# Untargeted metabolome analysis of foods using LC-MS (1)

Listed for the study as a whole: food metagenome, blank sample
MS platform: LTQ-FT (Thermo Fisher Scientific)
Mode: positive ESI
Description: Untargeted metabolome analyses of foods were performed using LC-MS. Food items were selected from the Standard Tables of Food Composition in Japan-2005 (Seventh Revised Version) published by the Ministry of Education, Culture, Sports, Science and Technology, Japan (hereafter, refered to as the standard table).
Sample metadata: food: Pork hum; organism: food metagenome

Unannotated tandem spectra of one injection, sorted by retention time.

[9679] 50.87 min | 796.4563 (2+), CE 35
301.5909	1
351.6765	2
398.0139	2
468.4893	2
471.0367	3
493.3784	1
496.2373	63
497.1884	1
514.3766	14
642.1892	2
666.5529	7
679.2830	1
699.3849	10
702.4383	14
703.4441	3
743.0376	7
759.0350	100
760.1287	12
766.1075	8
904.9851	8
908.5967	6
950.6234	6
955.7246	3
995.3143	23
1078.7271	64
1096.7361	57
1195.5123	6
1232.6610	4
1403.8539	13
1404.9055	5
1417.6252	1
1428.5543	3

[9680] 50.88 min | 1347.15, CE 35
1129.4880	100
1237.1505	77
1328.5264	70

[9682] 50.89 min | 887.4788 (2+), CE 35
402.3851	5
571.5562	5
621.4676	7
677.9531	9
678.6371	4
725.2873	5
726.5349	4
733.4097	5
742.0287	29
743.3953	75
744.5119	16
763.1687	10
771.4919	4
776.7275	8
780.5547	6
785.4432	21
786.1776	26
821.4071	11
822.6359	8
829.9802	6
860.9277	4
869.3756	8
870.2410	9
953.6450	7
954.4984	5
957.4670	4
1031.4814	100
1032.6980	37
1204.7662	4
1241.7129	20
1242.7603	11
1287.0336	4
1354.7368	26
1355.8578	12
1482.6642	17
1483.5988	7

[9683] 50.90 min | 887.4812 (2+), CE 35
420.4253	6
533.4156	8
634.8904	6
678.1056	14
708.5795	6
715.9781	6
725.6265	4
729.2343	4
742.0829	25
743.4647	65
767.6628	11
776.4056	12
780.4997	6
785.4880	44
821.4802	15
835.5460	4
869.1614	9
870.0324	25
912.6048	9
918.9922	9
953.5136	6
1014.6000	4
1031.5295	100
1032.6742	11
1049.4423	4
1066.6904	7
1099.6953	4
1134.0657	4
1169.6588	6
1241.7241	31
1354.8790	42
1483.0297	19
1718.9431	6
1724.9723	5
1746.2581	36
1759.2625	20

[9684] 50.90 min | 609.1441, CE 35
176.8871	7
187.8412	6
215.1540	14
289.9071	10
316.2586	7
333.3601	7
342.3354	6
369.2368	6
403.0411	22
445.2487	11
468.5179	13
471.1945	12
476.1770	10
490.1482	9
492.4717	5
493.1063	7
496.3354	15
497.7416	11
518.1590	13
528.1268	10
535.2645	13
537.2577	8
541.5150	17
545.3751	6
551.2079	14
563.1938	14
574.2739	8
576.2096	42
580.6464	17
584.8251	37
586.9398	13
590.1180	8
591.2990	100
592.2537	8
599.3841	43
601.0000	7

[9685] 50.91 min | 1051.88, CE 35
288.2360	48
755.0151	18
756.6764	75
857.2889	51
875.5377	9
983.4808	36
987.6082	36
999.9292	100
1004.6989	36
1006.4590	7
1013.8856	75
1014.5879	21
1024.5808	75
1034.6892	37

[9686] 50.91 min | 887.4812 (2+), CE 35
420.3150	7
678.2192	15
679.0811	7
708.5853	8
725.5092	5
742.4037	33
743.3819	71
744.4468	48
745.5600	12
777.0884	25
780.4780	6
785.8985	64
786.6940	9
821.3617	13
822.3934	8
856.0696	5
865.1340	6
869.9316	9
870.6115	15
871.2995	6
954.5166	8
965.0242	8
966.0937	6
1031.5861	100
1032.5039	91
1033.5168	19
1066.6323	9
1203.8962	6
1241.8342	18
1242.8086	27
1243.7363	5
1354.7224	23
1355.7040	28
1482.7175	8
1483.7970	18
1484.8336	5

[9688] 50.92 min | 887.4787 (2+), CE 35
420.4031	3
571.7095	3
634.8593	3
651.6028	3
677.9816	8
678.7158	3
707.4456	5
708.5121	3
711.5194	4
716.0916	2
728.8856	3
733.6799	3
741.9742	22
743.4157	86
767.6685	6
771.5661	3
776.8669	14
785.4045	39
786.1836	9
821.4639	14
829.5274	6
845.0007	2
869.9505	27
870.6961	3
908.0397	4
953.6533	5
1018.4297	3
1031.6473	100
1032.5498	6
1036.7871	3
1212.1324	6
1241.6472	18
1354.6672	27
1355.7433	5
1430.9833	3
1482.7391	21

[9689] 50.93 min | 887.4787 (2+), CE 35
420.2458	10
452.2811	7
533.2953	4
639.6673	5
678.1867	15
712.9391	3
725.7684	5
726.5671	4
741.8984	34
742.6660	21
743.4588	76
744.4670	20
777.1091	9
780.8651	9
785.3912	40
786.0196	33
789.1813	3
804.5777	3
821.4291	21
822.4042	10
830.6964	3
853.7059	4
869.8893	13
953.5947	15
1013.5945	3
1031.5822	100
1032.6786	23
1066.4468	3
1203.8069	7
1204.8931	3
1241.6454	10
1242.6442	9
1317.8456	3
1354.9786	37
1482.7974	16
1483.8627	12

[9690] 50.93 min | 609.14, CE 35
437.3793	53
477.4555	100
491.3500	23
555.2632	38
590.7686	54
597.0396	58

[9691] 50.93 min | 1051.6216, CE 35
546.4775	25
591.3310	43
645.1433	100
819.4796	76
854.5623	48
916.7301	5
920.9738	23
926.1400	29
934.6964	30
971.1345	15
987.6588	7
1016.8142	30
1020.8118	55
1033.0422	37
1038.1937	34

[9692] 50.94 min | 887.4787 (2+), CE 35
420.4171	6
571.5791	5
677.9100	5
678.5689	19
725.6469	6
734.0168	5
742.3000	39
743.4088	70
744.5190	44
745.3605	6
776.8700	13
777.7617	13
780.7758	13
781.4771	6
785.9158	70
786.6024	19
821.6970	14
822.6187	8
830.3465	7
855.9434	7
869.9317	16
870.7206	18
954.6579	13
1031.5916	89
1032.5405	100
1033.6758	21
1112.1482	5
1204.1890	6
1241.6942	23
1242.5867	19
1243.7051	10
1355.0083	10
1355.7833	32
1356.6964	13
1482.8094	7
1483.8456	17
